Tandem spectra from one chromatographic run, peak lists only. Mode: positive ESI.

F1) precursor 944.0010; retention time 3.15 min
847.4163 74
489.2796 298
488.2753 999
468.2899 86
467.2985 104
466.2933 430
448.2790 148
446.2350 123
445.2318 567
427.2219 119
405.2382 66
326.2778 89
325.2744 634
313.2724 72

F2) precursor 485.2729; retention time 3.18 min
462.2047 88
461.1989 433
446.2342 88
445.2336 999
444.1868 48
443.1852 128
427.2224 156
325.2738 312
311.2567 43
308.9462 56

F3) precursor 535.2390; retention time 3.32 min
535.2349 135
479.2077 186
462.2023 224
461.1959 999
444.1934 100
443.6879 137
443.1865 409
336.0787 169
327.0824 63
325.2043 67
307.1975 64
228.9778 145
210.9662 61
192.9550 83

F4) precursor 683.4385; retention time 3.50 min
683.4324 999
406.2918 293
370.2455 46
301.1428 66

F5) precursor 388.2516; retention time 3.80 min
388.2468 999
328.2245 133
277.1213 97
276.1204 239
194.1148 53

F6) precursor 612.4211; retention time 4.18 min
612.9177 430
612.4139 999

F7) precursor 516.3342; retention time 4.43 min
516.3303 999
457.3195 29
456.3079 138
404.2055 110
344.1898 51
266.1393 89
248.1272 111
220.1345 30
202.1187 34

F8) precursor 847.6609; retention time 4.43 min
453.3174 278
452.3138 999
441.3150 88
440.3105 314
420.3377 48
419.3324 198
418.3294 804

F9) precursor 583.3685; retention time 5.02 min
583.3638 999
308.9035 24

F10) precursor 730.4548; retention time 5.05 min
730.4515 256
728.4962 999
672.4426 55

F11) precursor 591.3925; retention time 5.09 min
591.3861 999
588.3899 8
517.3156 11
480.2678 30
479.2603 111
462.2517 11
461.2531 16
405.1811 8
367.1332 13

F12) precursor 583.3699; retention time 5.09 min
583.3641 999
581.3589 12
415.1790 18
401.1981 28
277.1731 13

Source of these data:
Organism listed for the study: Actnobacteria
Instrument: Bruker micrOTOF-QII
Preparation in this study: Marine actinobacterial strains cultured and extracted; analysed by LC-MS on a Bruker micrOTOF-QII.
This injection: method: Bruker micrOTOF-QII LC-MS; strain: CNB532
Dataset: Actinobacteria - 1000Strains
